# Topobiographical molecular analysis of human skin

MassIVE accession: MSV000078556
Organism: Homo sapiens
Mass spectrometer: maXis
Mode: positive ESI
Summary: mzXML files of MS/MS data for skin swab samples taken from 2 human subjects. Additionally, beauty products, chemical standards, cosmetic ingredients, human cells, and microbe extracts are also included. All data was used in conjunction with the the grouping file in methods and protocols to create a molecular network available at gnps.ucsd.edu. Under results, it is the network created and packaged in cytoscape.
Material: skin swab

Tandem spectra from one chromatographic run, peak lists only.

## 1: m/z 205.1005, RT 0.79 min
mz 91.0560 intens 33, mz 113.0655 intens 33, mz 115.0546 intens 80, mz 116.0539 intens 37, mz 117.0572 intens 73, mz 118.0650 intens 109, mz 118.9690 intens 41, mz 119.0699 intens 33, mz 143.0718 intens 52, mz 144.0801 intens 127,
mz 145.9429 intens 33, mz 146.0601 intens 256, mz 158.0890 intens 34, mz 159.0912 intens 100, mz 179.9654 intens 37, mz 181.9525 intens 52, mz 188.0702 intens 999, mz 189.0750 intens 149

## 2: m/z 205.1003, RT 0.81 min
mz 101.9861 intens 47, mz 115.0538 intens 147, mz 116.0545 intens 70, mz 117.0578 intens 63, mz 118.0655 intens 223, mz 128.0496 intens 54, mz 143.0726 intens 135, mz 144.0565 intens 56, mz 144.0792 intens 147, mz 145.9295 intens 101,
mz 146.0604 intens 404, mz 159.0916 intens 122, mz 160.9743 intens 54, mz 170.0587 intens 88, mz 185.0010 intens 59, mz 188.0706 intens 999, mz 189.0745 intens 203, mz 189.1405 intens 68

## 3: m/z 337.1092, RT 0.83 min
mz 118.0665 intens 150, mz 182.0278 intens 89, mz 195.1446 intens 71, mz 203.0807 intens 68, mz 205.0972 intens 86, mz 252.0107 intens 78, mz 255.1037 intens 75, mz 302.2635 intens 71, mz 335.1546 intens 68, mz 337.1055 intens 999

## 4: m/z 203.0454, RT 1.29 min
mz 91.0562 intens 69, mz 115.0553 intens 146, mz 117.0588 intens 155, mz 118.0651 intens 129, mz 119.0687 intens 76, mz 130.0661 intens 122, mz 132.0808 intens 126, mz 141.9619 intens 76, mz 142.0667 intens 106, mz 143.0709 intens 165,
mz 143.1012 intens 83, mz 144.0791 intens 73, mz 146.0598 intens 179, mz 150.9741 intens 76, mz 181.9498 intens 79, mz 188.0707 intens 999, mz 189.0712 intens 99, mz 201.1867 intens 73

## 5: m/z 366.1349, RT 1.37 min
mz 139.9743 intens 146, mz 183.0591 intens 190, mz 202.0505 intens 182, mz 243.1024 intens 255, mz 310.0520 intens 161, mz 339.2190 intens 153, mz 341.0656 intens 204, mz 363.1180 intens 161, mz 366.1384 intens 999

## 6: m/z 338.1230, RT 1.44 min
mz 122.9947 intens 615, mz 183.0977 intens 999, mz 209.0710 intens 487, mz 227.2231 intens 487, mz 229.9434 intens 512, mz 233.0925 intens 589, mz 277.9086 intens 487, mz 291.0798 intens 538, mz 335.1690 intens 410

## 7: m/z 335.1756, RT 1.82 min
mz 143.9516 intens 465, mz 174.0802 intens 441, mz 291.0697 intens 999, mz 312.1492 intens 488, mz 333.2049 intens 441

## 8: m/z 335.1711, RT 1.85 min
mz 125.0228 intens 103, mz 142.9467 intens 100, mz 149.0580 intens 57, mz 204.0252 intens 73, mz 291.1105 intens 96, mz 313.2180 intens 92, mz 330.2012 intens 77, mz 331.2135 intens 73, mz 333.1654 intens 107, mz 335.1685 intens 999

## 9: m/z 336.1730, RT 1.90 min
mz 150.0647 intens 413, mz 221.0322 intens 344, mz 279.1927 intens 362, mz 336.1726 intens 999

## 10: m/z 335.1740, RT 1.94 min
mz 119.0840 intens 908, mz 123.0499 intens 908, mz 136.8914 intens 954, mz 149.0600 intens 818, mz 167.0752 intens 772, mz 179.0013 intens 863, mz 206.0493 intens 954, mz 225.0377 intens 999, mz 233.8581 intens 863, mz 277.0311 intens 908,
mz 277.0542 intens 863, mz 319.9780 intens 863, mz 320.2484 intens 999, mz 332.8727 intens 863

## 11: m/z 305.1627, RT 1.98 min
mz 121.0971 intens 194, mz 122.0404 intens 408, mz 123.0410 intens 194, mz 127.0404 intens 265, mz 137.0611 intens 999, mz 147.1198 intens 204, mz 176.0688 intens 234, mz 201.9686 intens 326, mz 210.0380 intens 204, mz 225.1211 intens 214,
mz 226.0827 intens 224, mz 255.9203 intens 214, mz 263.1297 intens 204, mz 273.1170 intens 234, mz 279.9141 intens 265, mz 284.0136 intens 214, mz 285.2748 intens 204, mz 303.1361 intens 265

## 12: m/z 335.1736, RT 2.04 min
mz 106.0330 intens 791, mz 122.0374 intens 915, mz 137.0620 intens 999, mz 149.0577 intens 791, mz 150.0631 intens 832, mz 167.0671 intens 832, mz 170.0665 intens 832, mz 181.0847 intens 957, mz 215.1310 intens 874, mz 217.0570 intens 957,
mz 223.0764 intens 915, mz 278.9336 intens 791

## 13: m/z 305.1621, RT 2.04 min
mz 105.0322 intens 247, mz 113.0655 intens 162, mz 122.0352 intens 292, mz 123.0410 intens 123, mz 137.0605 intens 999, mz 138.0609 intens 143, mz 152.0656 intens 169, mz 165.1632 intens 123, mz 200.0406 intens 149, mz 200.1644 intens 130,
mz 244.1540 intens 123, mz 249.0380 intens 97, mz 258.0907 intens 156, mz 271.0509 intens 123, mz 273.1216 intens 110, mz 274.1266 intens 143, mz 285.2826 intens 156

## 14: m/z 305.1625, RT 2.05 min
mz 94.0379 intens 170, mz 120.0557 intens 223, mz 122.0397 intens 428, mz 123.0455 intens 205, mz 127.0359 intens 232, mz 131.0764 intens 232, mz 133.9578 intens 205, mz 137.0601 intens 999, mz 138.0641 intens 375, mz 142.0757 intens 187,
mz 143.0537 intens 187, mz 151.0751 intens 187, mz 152.0608 intens 170, mz 153.0674 intens 187, mz 185.0660 intens 178, mz 203.0313 intens 178, mz 249.0298 intens 178, mz 267.0010 intens 205

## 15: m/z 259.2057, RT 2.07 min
mz 103.0741 intens 75, mz 113.0952 intens 68, mz 116.0724 intens 81, mz 125.0949 intens 75, mz 127.0068 intens 75, mz 139.1501 intens 65, mz 154.9056 intens 65, mz 156.1385 intens 999, mz 157.1405 intens 97, mz 161.0702 intens 71,
mz 177.0940 intens 78, mz 188.0722 intens 130, mz 191.1108 intens 75, mz 194.9030 intens 68, mz 203.0382 intens 68, mz 221.0560 intens 68, mz 245.1555 intens 75, mz 257.2444 intens 117

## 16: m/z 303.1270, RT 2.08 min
mz 107.0509 intens 90, mz 122.0359 intens 173, mz 137.0604 intens 999, mz 138.0632 intens 140, mz 139.0492 intens 90, mz 151.0735 intens 90, mz 152.0755 intens 103, mz 155.1259 intens 193, mz 167.0723 intens 99, mz 177.1151 intens 103,
mz 182.0707 intens 103, mz 227.1171 intens 107, mz 240.1503 intens 95, mz 241.0853 intens 99, mz 274.1136 intens 132, mz 274.9998 intens 111, mz 283.1660 intens 99, mz 284.1796 intens 99

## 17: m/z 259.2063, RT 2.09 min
mz 99.0758 intens 37, mz 103.0046 intens 35, mz 103.0766 intens 76, mz 123.0763 intens 35, mz 129.0990 intens 43, mz 132.1141 intens 39, mz 135.0507 intens 56, mz 156.1379 intens 999, mz 157.1414 intens 205, mz 158.1501 intens 76,
mz 161.0626 intens 45, mz 185.9948 intens 39, mz 201.1614 intens 37, mz 202.1100 intens 45, mz 216.0477 intens 41, mz 225.1540 intens 37, mz 257.2482 intens 63, mz 259.2102 intens 37

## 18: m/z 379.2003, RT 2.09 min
mz 96.9971 intens 323, mz 167.1108 intens 369, mz 171.1005 intens 307, mz 174.0749 intens 354, mz 190.9925 intens 292, mz 191.0530 intens 354, mz 201.1276 intens 307, mz 205.0751 intens 307, mz 228.9977 intens 292, mz 233.0710 intens 999,
mz 251.0781 intens 338, mz 255.1004 intens 307, mz 259.1523 intens 307, mz 262.9362 intens 323, mz 292.1051 intens 323, mz 311.1839 intens 338, mz 315.1560 intens 307, mz 372.2138 intens 400

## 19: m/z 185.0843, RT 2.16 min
mz 97.9686 intens 140, mz 123.0798 intens 235, mz 125.0596 intens 369, mz 125.9848 intens 91, mz 127.0426 intens 129, mz 139.0092 intens 95, mz 141.9588 intens 213, mz 142.0590 intens 91, mz 153.0555 intens 999, mz 154.0618 intens 665,
mz 155.0729 intens 91, mz 159.9674 intens 201, mz 164.0078 intens 95, mz 169.0872 intens 152, mz 170.0584 intens 186, mz 172.0556 intens 91, mz 183.1007 intens 106, mz 185.0807 intens 616

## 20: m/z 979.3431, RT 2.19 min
mz 185.0784 intens 82, mz 225.0942 intens 90, mz 259.9818 intens 98, mz 282.0936 intens 78, mz 319.1284 intens 90, mz 347.1323 intens 90, mz 350.8873 intens 82, mz 397.1509 intens 82, mz 471.1047 intens 78, mz 475.0008 intens 102,
mz 501.1577 intens 999, mz 502.1619 intens 282, mz 503.1686 intens 119, mz 617.0820 intens 82, mz 623.0873 intens 82, mz 737.2339 intens 102, mz 797.5797 intens 94, mz 888.5175 intens 78

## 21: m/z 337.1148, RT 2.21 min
mz 93.0438 intens 699, mz 125.0627 intens 866, mz 156.0732 intens 699, mz 208.9905 intens 699, mz 249.0493 intens 766, mz 259.0754 intens 999, mz 263.0909 intens 733, mz 291.1272 intens 799, mz 303.2423 intens 633, mz 312.0120 intens 799,
mz 321.1561 intens 733, mz 335.1107 intens 766, mz 335.1872 intens 699

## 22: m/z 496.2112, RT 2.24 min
mz 115.0367 intens 109, mz 125.0584 intens 158, mz 127.0381 intens 97, mz 131.0855 intens 105, mz 133.0476 intens 150, mz 150.0729 intens 105, mz 153.0575 intens 275, mz 154.0585 intens 174, mz 182.0555 intens 121, mz 185.0808 intens 999,
mz 209.0822 intens 243, mz 210.0798 intens 166, mz 227.0913 intens 202, mz 251.0890 intens 93, mz 281.1022 intens 291, mz 282.1037 intens 182, mz 317.1204 intens 279, mz 318.1136 intens 101

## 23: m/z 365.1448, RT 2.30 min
mz 129.0968 intens 144, mz 184.1017 intens 131, mz 207.0035 intens 150, mz 226.1036 intens 119, mz 243.1084 intens 125, mz 286.2731 intens 131, mz 363.1629 intens 999

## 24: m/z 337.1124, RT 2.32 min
mz 123.0410 intens 555, mz 169.0723 intens 555, mz 210.0639 intens 610, mz 281.1761 intens 999, mz 332.2235 intens 610

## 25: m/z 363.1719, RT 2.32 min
mz 163.0745 intens 567, mz 164.0753 intens 999, mz 188.0993 intens 513, mz 234.1225 intens 567, mz 243.0973 intens 864, mz 257.0569 intens 648, mz 258.1386 intens 648, mz 271.1884 intens 621, mz 287.1482 intens 513, mz 320.1272 intens 513,
mz 320.9744 intens 756, mz 343.2022 intens 513, mz 346.1329 intens 540, mz 359.2489 intens 621

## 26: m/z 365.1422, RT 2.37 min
mz 108.0860 intens 575, mz 164.0740 intens 636, mz 167.0773 intens 666, mz 203.9399 intens 878, mz 218.0805 intens 605, mz 229.0368 intens 605, mz 232.1312 intens 636, mz 232.1585 intens 575, mz 285.2715 intens 636, mz 309.1285 intens 605,
mz 311.1487 intens 696, mz 362.2434 intens 999

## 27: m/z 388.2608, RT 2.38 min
mz 95.0863 intens 105, mz 119.0843 intens 95, mz 120.0906 intens 79, mz 123.0432 intens 54, mz 123.0807 intens 73, mz 131.0708 intens 79, mz 133.0865 intens 248, mz 149.0978 intens 58, mz 177.1118 intens 258, mz 207.1370 intens 506,
mz 208.1440 intens 99, mz 221.1369 intens 95, mz 265.1624 intens 93, mz 283.1786 intens 60, mz 327.1993 intens 77, mz 371.2277 intens 999, mz 372.2308 intens 232, mz 388.2576 intens 107

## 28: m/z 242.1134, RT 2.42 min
mz 105.0342 intens 965, mz 114.0569 intens 724, mz 114.9760 intens 758, mz 119.9598 intens 999, mz 125.0960 intens 724, mz 139.0561 intens 758, mz 141.0467 intens 827, mz 145.0137 intens 758, mz 149.1329 intens 724, mz 165.0941 intens 896,
mz 184.1150 intens 862, mz 189.0465 intens 724, mz 205.0685 intens 827, mz 207.1035 intens 724, mz 207.1390 intens 827, mz 209.1025 intens 862, mz 222.1271 intens 827, mz 229.0607 intens 793

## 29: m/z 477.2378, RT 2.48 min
mz 115.0380 intens 69, mz 129.1013 intens 69, mz 133.0540 intens 112, mz 149.0907 intens 66, mz 151.0426 intens 63, mz 172.1236 intens 78, mz 179.0998 intens 75, mz 215.0787 intens 63, mz 233.0895 intens 66, mz 264.1499 intens 66,
mz 276.9649 intens 63, mz 279.1288 intens 100, mz 285.0937 intens 69, mz 307.1499 intens 63, mz 321.0708 intens 63, mz 393.4671 intens 66, mz 475.5689 intens 75, mz 477.2317 intens 999

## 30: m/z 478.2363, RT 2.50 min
mz 111.0389 intens 236, mz 116.0446 intens 339, mz 122.0353 intens 226, mz 127.0404 intens 226, mz 133.0498 intens 999, mz 137.0590 intens 283, mz 149.0603 intens 320, mz 150.0749 intens 358, mz 163.0583 intens 236, mz 173.0974 intens 273,
mz 209.0108 intens 236, mz 209.1132 intens 320, mz 233.1188 intens 462, mz 241.0728 intens 518, mz 259.0805 intens 405, mz 295.0962 intens 226, mz 329.1618 intens 669, mz 478.2304 intens 943

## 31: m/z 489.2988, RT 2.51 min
mz 101.0596 intens 134, mz 131.0696 intens 100, mz 133.0870 intens 999, mz 145.0869 intens 286, mz 163.0986 intens 110, mz 175.0954 intens 104, mz 177.1114 intens 417, mz 189.1119 intens 472, mz 195.1222 intens 219, mz 207.1228 intens 283,
mz 221.1359 intens 146, mz 233.1377 intens 241, mz 239.1490 intens 180, mz 251.1488 intens 168, mz 277.1648 intens 107, mz 283.1684 intens 104, mz 339.1984 intens 177, mz 401.2410 intens 131

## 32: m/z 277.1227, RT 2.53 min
mz 93.0707 intens 71, mz 120.0808 intens 618, mz 121.0809 intens 65, mz 123.1183 intens 65, mz 131.0491 intens 65, mz 163.0433 intens 87, mz 163.1484 intens 71, mz 166.0854 intens 999, mz 174.0119 intens 65, mz 212.1178 intens 90,
mz 231.1103 intens 440, mz 233.1188 intens 71, mz 233.1836 intens 71, mz 234.2322 intens 65, mz 237.0804 intens 65, mz 245.0371 intens 84, mz 250.0765 intens 68, mz 258.0206 intens 71

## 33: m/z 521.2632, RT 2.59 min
mz 116.0745 intens 418, mz 140.0637 intens 345, mz 151.1183 intens 545, mz 186.0002 intens 363, mz 229.1180 intens 381, mz 245.1242 intens 418, mz 298.1572 intens 345, mz 307.0905 intens 436, mz 327.1948 intens 345, mz 337.9446 intens 363,
mz 342.1386 intens 418, mz 347.0323 intens 345, mz 365.1401 intens 345, mz 435.1309 intens 454, mz 474.9142 intens 363, mz 500.3182 intens 400, mz 501.2926 intens 618, mz 507.5001 intens 999

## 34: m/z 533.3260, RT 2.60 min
mz 133.0852 intens 999, mz 145.0865 intens 177, mz 177.1110 intens 707, mz 189.1133 intens 918, mz 215.1267 intens 167, mz 221.1389 intens 425, mz 233.1341 intens 215, mz 239.1475 intens 191, mz 251.1479 intens 225, mz 283.1733 intens 201,
mz 295.1759 intens 215, mz 315.1155 intens 205, mz 321.1979 intens 205, mz 337.1009 intens 143, mz 383.2251 intens 134, mz 401.2385 intens 148, mz 489.2796 intens 163, mz 515.3041 intens 139

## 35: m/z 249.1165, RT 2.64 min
mz 115.0539 intens 123, mz 125.0559 intens 49, mz 127.0588 intens 49, mz 141.0715 intens 53, mz 159.0816 intens 95, mz 173.0605 intens 55, mz 175.0808 intens 53, mz 187.0756 intens 115, mz 188.0828 intens 91, mz 189.0907 intens 111,
mz 191.0198 intens 53, mz 204.0786 intens 63, mz 205.0849 intens 53, mz 206.0909 intens 53, mz 221.1178 intens 65, mz 231.1011 intens 59, mz 247.1421 intens 51, mz 249.1126 intens 999

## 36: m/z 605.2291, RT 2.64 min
mz 129.0696 intens 354, mz 144.0588 intens 430, mz 166.9180 intens 384, mz 177.1070 intens 354, mz 195.0971 intens 354, mz 216.0767 intens 338, mz 233.1287 intens 369, mz 249.1137 intens 369, mz 250.1149 intens 738, mz 251.1268 intens 323,
mz 254.0755 intens 323, mz 291.9621 intens 323, mz 307.1599 intens 323, mz 349.1724 intens 354, mz 365.1373 intens 999, mz 413.1774 intens 323, mz 502.5617 intens 430, mz 602.2006 intens 615

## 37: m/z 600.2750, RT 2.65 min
mz 98.9748 intens 51, mz 129.0664 intens 44, mz 157.0649 intens 62, mz 159.0777 intens 97, mz 175.0729 intens 64, mz 187.0749 intens 103, mz 189.0891 intens 56, mz 204.0797 intens 98, mz 219.1003 intens 52, mz 231.0996 intens 64,
mz 233.1196 intens 75, mz 234.1224 intens 44, mz 249.1121 intens 999, mz 250.1156 intens 184, mz 251.1221 intens 145, mz 266.0497 intens 43, mz 267.1224 intens 448, mz 268.1235 intens 183

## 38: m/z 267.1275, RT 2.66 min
mz 115.0565 intens 70, mz 116.0617 intens 37, mz 128.0646 intens 58, mz 129.0699 intens 47, mz 141.0709 intens 48, mz 159.0782 intens 42, mz 173.0587 intens 32, mz 187.0764 intens 113, mz 189.0576 intens 33, mz 217.0906 intens 32,
mz 218.0939 intens 29, mz 219.1011 intens 38, mz 221.1146 intens 52, mz 231.0983 intens 35, mz 237.1085 intens 33, mz 249.1122 intens 999, mz 250.1150 intens 207, mz 265.1387 intens 31

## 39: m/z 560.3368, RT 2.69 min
mz 133.0881 intens 136, mz 156.0756 intens 80, mz 177.1150 intens 116, mz 181.0518 intens 83, mz 182.0478 intens 80, mz 222.0176 intens 100, mz 244.1190 intens 76, mz 287.1483 intens 120, mz 305.1609 intens 123, mz 306.1603 intens 76,
mz 367.1831 intens 80, mz 433.1508 intens 80, mz 470.0783 intens 86, mz 483.2693 intens 76, mz 543.3009 intens 999, mz 544.3043 intens 262, mz 545.2565 intens 76, mz 549.7504 intens 90

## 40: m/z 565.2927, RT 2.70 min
mz 157.0980 intens 777, mz 158.0939 intens 851, mz 225.0911 intens 739, mz 249.1025 intens 739, mz 261.9150 intens 739, mz 287.1454 intens 777, mz 303.0794 intens 999, mz 310.1428 intens 851, mz 321.1808 intens 887, mz 324.9185 intens 962,
mz 337.1068 intens 777, mz 387.1546 intens 851, mz 417.9150 intens 887, mz 474.0953 intens 777, mz 498.9801 intens 851, mz 521.1239 intens 887, mz 533.1746 intens 887, mz 557.2619 intens 777

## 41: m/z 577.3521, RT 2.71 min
mz 133.0851 intens 999, mz 145.0854 intens 313, mz 151.0523 intens 203, mz 177.1108 intens 500, mz 189.1130 intens 432, mz 207.1265 intens 203, mz 222.1361 intens 313, mz 233.1410 intens 313, mz 265.1653 intens 279, mz 277.1655 intens 296,
mz 283.1714 intens 390, mz 295.1864 intens 288, mz 337.1056 intens 508, mz 338.1043 intens 229, mz 339.2032 intens 305, mz 365.1386 intens 254, mz 489.2876 intens 279, mz 490.6662 intens 212

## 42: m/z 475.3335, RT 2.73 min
mz 117.0619 intens 95, mz 121.0358 intens 70, mz 127.0448 intens 70, mz 132.1049 intens 84, mz 136.0761 intens 99, mz 147.0475 intens 88, mz 185.0497 intens 73, mz 187.1081 intens 70, mz 209.0796 intens 70, mz 267.1581 intens 59,
mz 274.1398 intens 99, mz 287.1560 intens 62, mz 393.1160 intens 84, mz 453.3795 intens 70, mz 457.3191 intens 77, mz 459.2884 intens 59, mz 473.1784 intens 95, mz 475.3269 intens 999

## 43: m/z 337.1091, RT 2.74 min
mz 203.0607 intens 68, mz 257.0793 intens 68, mz 276.1581 intens 78, mz 330.0782 intens 71, mz 337.1042 intens 999

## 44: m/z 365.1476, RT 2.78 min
mz 110.0272 intens 306, mz 129.0515 intens 280, mz 151.0401 intens 266, mz 167.0711 intens 999, mz 184.9685 intens 306, mz 191.1051 intens 280, mz 193.0532 intens 346, mz 227.0732 intens 333, mz 231.0692 intens 400, mz 233.0924 intens 253,
mz 251.0865 intens 293, mz 262.1147 intens 320, mz 263.0748 intens 306, mz 270.0927 intens 280, mz 292.0846 intens 306, mz 307.1008 intens 266, mz 313.1543 intens 266, mz 324.9976 intens 306

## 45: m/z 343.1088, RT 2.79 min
mz 97.0321 intens 24, mz 105.0342 intens 52, mz 110.9760 intens 24, mz 127.0349 intens 34, mz 140.0453 intens 41, mz 145.0482 intens 27, mz 153.0592 intens 32, mz 155.0701 intens 51, mz 163.0759 intens 246, mz 164.0755 intens 37,
mz 181.0500 intens 999, mz 182.0526 intens 143, mz 183.0555 intens 24, mz 199.0593 intens 99, mz 213.1607 intens 30, mz 311.1909 intens 34, mz 325.0932 intens 96, mz 343.1057 intens 57

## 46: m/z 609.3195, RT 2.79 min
mz 129.1013 intens 41, mz 161.0954 intens 45, mz 199.1783 intens 39, mz 206.0635 intens 47, mz 235.0605 intens 43, mz 265.1039 intens 55, mz 267.1571 intens 39, mz 295.1541 intens 63, mz 303.0901 intens 45, mz 308.0598 intens 47,
mz 330.0096 intens 39, mz 349.1690 intens 39, mz 365.1348 intens 67, mz 366.1400 intens 39, mz 475.2480 intens 39, mz 565.9552 intens 57, mz 598.2485 intens 57, mz 609.3105 intens 999

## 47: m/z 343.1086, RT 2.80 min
mz 97.0287 intens 59, mz 105.0350 intens 52, mz 106.0356 intens 45, mz 111.1206 intens 33, mz 123.0119 intens 43, mz 137.0566 intens 33, mz 138.0281 intens 41, mz 145.0509 intens 32, mz 155.0714 intens 76, mz 156.0728 intens 47,
mz 163.0763 intens 328, mz 164.0792 intens 75, mz 181.0496 intens 999, mz 182.0528 intens 120, mz 199.0603 intens 115, mz 240.1538 intens 36, mz 295.1883 intens 36, mz 325.0914 intens 223

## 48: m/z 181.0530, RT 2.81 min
mz 95.0128 intens 108, mz 97.0657 intens 75, mz 97.9680 intens 47, mz 121.0971 intens 52, mz 123.0410 intens 55, mz 124.0531 intens 55, mz 138.0320 intens 69, mz 141.9560 intens 108, mz 153.0596 intens 66, mz 154.0682 intens 52,
mz 159.9644 intens 97, mz 171.0724 intens 58, mz 178.9853 intens 69, mz 181.0493 intens 999

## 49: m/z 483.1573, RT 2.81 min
mz 97.0637 intens 94, mz 115.0540 intens 79, mz 137.0627 intens 97, mz 140.0468 intens 83, mz 151.0406 intens 137, mz 153.0551 intens 144, mz 177.0807 intens 90, mz 181.0502 intens 999, mz 182.0546 intens 112, mz 199.0641 intens 83,
mz 221.0530 intens 79, mz 231.0645 intens 184, mz 241.0636 intens 87, mz 286.9496 intens 83, mz 325.0876 intens 115, mz 325.1483 intens 83, mz 343.1019 intens 285, mz 411.1153 intens 83

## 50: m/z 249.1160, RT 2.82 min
mz 128.0616 intens 286, mz 129.0689 intens 390, mz 141.0756 intens 299, mz 144.0517 intens 415, mz 148.9874 intens 311, mz 155.0639 intens 350, mz 156.0334 intens 286, mz 157.0184 intens 350, mz 160.0499 intens 324, mz 161.1010 intens 311,
mz 171.0843 intens 480, mz 181.1248 intens 324, mz 187.0763 intens 831, mz 189.0895 intens 999, mz 199.0745 intens 415, mz 221.1121 intens 324, mz 224.9541 intens 311, mz 231.1052 intens 519

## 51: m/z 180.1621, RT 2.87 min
mz 99.9822 intens 65, mz 101.0966 intens 179, mz 107.0708 intens 524, mz 108.0729 intens 133, mz 110.0460 intens 60, mz 119.0547 intens 103, mz 126.0432 intens 157, mz 128.0568 intens 144, mz 141.0679 intens 60, mz 145.0168 intens 128,
mz 149.0529 intens 68, mz 153.0601 intens 60, mz 154.0751 intens 315, mz 163.0316 intens 160, mz 163.1324 intens 999, mz 164.1370 intens 109, mz 167.0619 intens 68, mz 175.0677 intens 100

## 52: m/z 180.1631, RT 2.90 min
mz 101.0996 intens 217, mz 104.0362 intens 73, mz 107.0702 intens 650, mz 108.0727 intens 108, mz 111.0179 intens 65, mz 113.0295 intens 65, mz 119.0554 intens 122, mz 121.0271 intens 84, mz 126.0433 intens 165, mz 128.0574 intens 111,
mz 131.0385 intens 95, mz 145.0154 intens 116, mz 149.0499 intens 79, mz 154.0763 intens 382, mz 163.0282 intens 206, mz 163.1332 intens 999, mz 164.1361 intens 171, mz 175.0663 intens 160

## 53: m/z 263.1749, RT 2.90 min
mz 102.0906 intens 55, mz 114.9485 intens 55, mz 117.0748 intens 59, mz 125.0361 intens 57, mz 149.0491 intens 84, mz 175.0615 intens 97, mz 176.0662 intens 52, mz 182.1063 intens 999, mz 183.1130 intens 52, mz 191.0320 intens 52,
mz 201.0786 intens 141, mz 209.1171 intens 59, mz 217.0486 intens 176, mz 219.0901 intens 72, mz 232.0419 intens 119, mz 235.0654 intens 171, mz 237.0979 intens 99, mz 251.0898 intens 97

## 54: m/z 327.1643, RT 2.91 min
mz 103.0571 intens 71, mz 107.0695 intens 186, mz 122.0397 intens 71, mz 127.0763 intens 81, mz 127.1144 intens 71, mz 137.0595 intens 171, mz 163.0745 intens 233, mz 163.1329 intens 999, mz 164.1367 intens 96, mz 166.0767 intens 84,
mz 181.0473 intens 78, mz 183.1103 intens 78, mz 205.1200 intens 71, mz 246.1339 intens 71, mz 285.2770 intens 96, mz 295.1328 intens 168, mz 309.1147 intens 78, mz 325.2037 intens 112

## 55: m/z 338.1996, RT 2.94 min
mz 99.0453 intens 574, mz 125.0627 intens 468, mz 129.0539 intens 468, mz 144.0780 intens 510, mz 174.1195 intens 425, mz 177.1183 intens 446, mz 210.1215 intens 404, mz 219.1265 intens 468, mz 228.1291 intens 531, mz 231.1055 intens 446,
mz 232.0586 intens 425, mz 241.1346 intens 999, mz 257.1240 intens 425, mz 258.1011 intens 616, mz 263.1458 intens 531, mz 283.1717 intens 425, mz 335.6788 intens 510, mz 338.1954 intens 574

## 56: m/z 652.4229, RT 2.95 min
mz 131.0679 intens 109, mz 133.0884 intens 234, mz 149.0553 intens 68, mz 177.1103 intens 358, mz 221.1385 intens 72, mz 234.8654 intens 68, mz 309.1658 intens 87, mz 309.1914 intens 112, mz 337.1033 intens 72, mz 381.1734 intens 72,
mz 393.1901 intens 103, mz 453.1254 intens 75, mz 547.3208 intens 103, mz 579.7304 intens 78, mz 635.3841 intens 999, mz 636.3876 intens 498, mz 637.3864 intens 131, mz 638.3998 intens 109

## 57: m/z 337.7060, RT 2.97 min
mz 89.0639 intens 377, mz 133.0857 intens 639, mz 144.0779 intens 360, mz 166.0894 intens 704, mz 182.1081 intens 328, mz 185.1119 intens 328, mz 210.1207 intens 377, mz 217.1244 intens 409, mz 221.1420 intens 328, mz 233.0724 intens 328,
mz 237.0979 intens 393, mz 251.0708 intens 328, mz 277.1071 intens 344, mz 318.1910 intens 360, mz 318.6927 intens 999, mz 326.7081 intens 573, mz 329.1833 intens 983, mz 329.6845 intens 672

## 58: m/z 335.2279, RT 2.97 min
mz 100.9967 intens 461, mz 106.0350 intens 442, mz 125.0960 intens 403, mz 149.0606 intens 403, mz 150.0593 intens 730, mz 185.1182 intens 711, mz 221.1446 intens 403, mz 232.1312 intens 577, mz 275.0260 intens 461, mz 305.6984 intens 403,
mz 316.1874 intens 461, mz 318.1944 intens 999, mz 318.7024 intens 403, mz 319.6970 intens 442, mz 329.1889 intens 903, mz 329.6773 intens 403, mz 333.1758 intens 403, mz 335.2235 intens 845

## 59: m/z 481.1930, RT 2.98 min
mz 122.0354 intens 183, mz 137.0600 intens 999, mz 191.0695 intens 136, mz 221.0707 intens 115, mz 222.0653 intens 200, mz 227.0703 intens 123, mz 265.0842 intens 170, mz 277.1071 intens 115, mz 285.1140 intens 387, mz 297.1135 intens 391,
mz 298.1128 intens 132, mz 309.1099 intens 200, mz 315.1236 intens 149, mz 316.1981 intens 115, mz 421.1623 intens 383, mz 422.1638 intens 153, mz 433.1636 intens 208, mz 445.1769 intens 153

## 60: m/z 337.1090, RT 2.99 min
mz 115.0550 intens 749, mz 138.0546 intens 593, mz 146.0343 intens 999, mz 157.1057 intens 749, mz 177.1124 intens 687, mz 179.0651 intens 781, mz 191.0337 intens 593, mz 193.1140 intens 749, mz 228.0630 intens 781, mz 236.1010 intens 593,
mz 277.1402 intens 687, mz 293.0266 intens 624, mz 297.0451 intens 687, mz 301.1510 intens 500, mz 303.3047 intens 593, mz 313.0946 intens 624

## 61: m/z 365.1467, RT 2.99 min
mz 144.0780 intens 799, mz 148.0497 intens 699, mz 175.0651 intens 766, mz 177.0954 intens 733, mz 194.1155 intens 699, mz 197.1102 intens 699, mz 210.1187 intens 832, mz 218.1304 intens 633, mz 219.1005 intens 866, mz 229.0910 intens 866,
mz 230.9212 intens 832, mz 235.0580 intens 666, mz 236.1428 intens 999, mz 250.0701 intens 766, mz 261.0922 intens 699, mz 272.0809 intens 633, mz 363.1906 intens 699

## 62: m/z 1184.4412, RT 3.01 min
mz 133.9876 intens 19, mz 205.0942 intens 26, mz 235.1000 intens 19, mz 351.1779 intens 18, mz 440.1479 intens 28, mz 441.1532 intens 48, mz 442.1550 intens 18, mz 543.0628 intens 19, mz 567.1854 intens 19, mz 599.2501 intens 30,
mz 600.2535 intens 24, mz 601.8620 intens 19, mz 603.2051 intens 999, mz 603.3047 intens 36, mz 604.2096 intens 306, mz 605.2108 intens 101, mz 606.2108 intens 22, mz 1184.4329 intens 44

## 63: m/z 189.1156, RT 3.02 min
mz 97.1013 intens 291, mz 98.1044 intens 49, mz 99.1075 intens 56, mz 107.0867 intens 242, mz 111.0787 intens 49, mz 123.0829 intens 49, mz 125.0966 intens 999, mz 126.0998 intens 85, mz 131.0513 intens 49, mz 135.0819 intens 115,
mz 136.0830 intens 54, mz 143.1048 intens 93, mz 144.1114 intens 54, mz 153.0927 intens 122, mz 166.0741 intens 81, mz 171.1014 intens 603, mz 172.1056 intens 90, mz 175.0350 intens 51

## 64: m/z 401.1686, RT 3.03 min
mz 143.1073 intens 29, mz 144.0529 intens 33, mz 156.0558 intens 45, mz 167.0710 intens 45, mz 211.0943 intens 999, mz 212.0974 intens 135, mz 213.0714 intens 30, mz 217.0909 intens 44, mz 229.0898 intens 33, mz 239.0797 intens 30,
mz 324.1451 intens 30, mz 331.1202 intens 31, mz 337.1702 intens 33, mz 343.1728 intens 30, mz 370.6695 intens 29, mz 383.1646 intens 102, mz 399.1902 intens 100, mz 401.1738 intens 45

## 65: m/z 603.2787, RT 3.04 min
mz 110.0710 intens 56, mz 151.9872 intens 44, mz 153.0229 intens 42, mz 171.0376 intens 42, mz 172.0348 intens 65, mz 189.0409 intens 42, mz 191.0514 intens 42, mz 207.0598 intens 45, mz 209.0495 intens 191, mz 227.0585 intens 262,
mz 245.0684 intens 432, mz 246.0704 intens 110, mz 263.0793 intens 161, mz 281.0948 intens 54, mz 415.1633 intens 999, mz 416.1690 intens 296, mz 417.1671 intens 68, mz 433.1798 intens 58

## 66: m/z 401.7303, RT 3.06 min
mz 111.0461 intens 175, mz 133.0847 intens 139, mz 144.9574 intens 111, mz 167.0721 intens 107, mz 184.0826 intens 107, mz 230.1154 intens 107, mz 251.1243 intens 103, mz 263.0844 intens 159, mz 274.1428 intens 107, mz 349.1873 intens 111,
mz 382.2218 intens 366, mz 383.2245 intens 155, mz 390.7327 intens 390, mz 391.2414 intens 418, mz 392.2372 intens 139, mz 393.2101 intens 999, mz 393.7081 intens 239, mz 394.2115 intens 107

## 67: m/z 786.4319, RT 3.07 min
mz 109.0679 intens 131, mz 127.0739 intens 124, mz 151.0840 intens 124, mz 197.0626 intens 124, mz 282.0000 intens 176, mz 336.0174 intens 144, mz 339.8696 intens 203, mz 367.1448 intens 131, mz 385.2442 intens 124, mz 413.1532 intens 131,
mz 445.1954 intens 150, mz 484.8262 intens 150, mz 490.9611 intens 150, mz 567.0336 intens 144, mz 604.2003 intens 157, mz 631.0527 intens 137, mz 724.3723 intens 131, mz 786.4224 intens 999

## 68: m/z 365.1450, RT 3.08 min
mz 119.0925 intens 547, mz 133.0885 intens 999, mz 155.0984 intens 547, mz 195.0915 intens 523, mz 199.1024 intens 500, mz 203.1115 intens 547, mz 225.0374 intens 476, mz 228.1168 intens 547, mz 238.1128 intens 547, mz 243.0987 intens 500,
mz 248.1526 intens 523, mz 273.2022 intens 595, mz 281.1259 intens 523, mz 287.1042 intens 642, mz 295.1163 intens 476, mz 303.3321 intens 476, mz 343.6552 intens 619, mz 345.1621 intens 714

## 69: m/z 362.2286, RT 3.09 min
mz 105.0353 intens 252, mz 124.0796 intens 136, mz 133.0860 intens 999, mz 134.0888 intens 278, mz 146.0946 intens 131, mz 155.0990 intens 323, mz 163.0746 intens 721, mz 164.0802 intens 202, mz 175.0966 intens 141, mz 177.1125 intens 494,
mz 199.1279 intens 419, mz 221.1402 intens 459, mz 243.1497 intens 298, mz 247.1421 intens 121, mz 303.0448 intens 126, mz 327.2054 intens 146, mz 343.1983 intens 136, mz 362.2239 intens 636

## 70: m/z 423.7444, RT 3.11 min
mz 129.0538 intens 104, mz 133.0897 intens 128, mz 181.0515 intens 110, mz 271.8436 intens 76, mz 305.1529 intens 107, mz 313.2106 intens 76, mz 318.0142 intens 89, mz 318.3936 intens 89, mz 340.1813 intens 76, mz 404.2310 intens 223,
mz 405.2455 intens 92, mz 412.7449 intens 266, mz 413.2468 intens 348, mz 413.7496 intens 119, mz 415.2235 intens 999, mz 415.7265 intens 351, mz 416.2247 intens 156, mz 421.2498 intens 119

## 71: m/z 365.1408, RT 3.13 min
mz 167.1083 intens 49, mz 186.1196 intens 67, mz 213.1150 intens 52, mz 221.0648 intens 54, mz 243.0950 intens 47, mz 248.1392 intens 62, mz 261.0632 intens 49, mz 279.0267 intens 49, mz 303.0867 intens 65, mz 315.1772 intens 62,
mz 346.0707 intens 54, mz 359.2416 intens 54, mz 363.1811 intens 57, mz 363.2555 intens 44, mz 365.1355 intens 999

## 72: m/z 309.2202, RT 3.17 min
mz 126.0526 intens 105, mz 127.0538 intens 34, mz 156.0210 intens 43, mz 171.1000 intens 38, mz 172.1026 intens 38, mz 181.0847 intens 41, mz 184.1691 intens 144, mz 206.1518 intens 314, mz 207.1541 intens 118, mz 209.1199 intens 36,
mz 224.0723 intens 39, mz 251.2091 intens 324, mz 252.2142 intens 55, mz 253.0373 intens 34, mz 275.1546 intens 38, mz 275.1962 intens 43, mz 307.1546 intens 41, mz 309.2167 intens 999

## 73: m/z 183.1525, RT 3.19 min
mz 97.9701 intens 93, mz 97.9884 intens 50, mz 113.9642 intens 60, mz 127.1112 intens 118, mz 139.9908 intens 53, mz 143.1606 intens 53, mz 143.9957 intens 55, mz 145.0724 intens 53, mz 153.0552 intens 50, mz 156.1372 intens 999,
mz 157.1419 intens 148, mz 159.9729 intens 68, mz 162.0607 intens 55, mz 163.0544 intens 58, mz 164.1402 intens 50, mz 171.0687 intens 93, mz 181.0511 intens 93, mz 183.1486 intens 255

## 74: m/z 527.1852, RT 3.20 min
mz 110.0353 intens 48, mz 125.0590 intens 59, mz 140.0503 intens 65, mz 153.0545 intens 164, mz 154.0605 intens 108, mz 181.0497 intens 999, mz 182.0527 intens 141, mz 185.0797 intens 235, mz 186.0835 intens 62, mz 188.0502 intens 30,
mz 199.0595 intens 124, mz 207.1019 intens 45, mz 224.0039 intens 30, mz 318.1454 intens 30, mz 325.0910 intens 106, mz 343.1013 intens 238, mz 344.1031 intens 40, mz 467.8309 intens 35
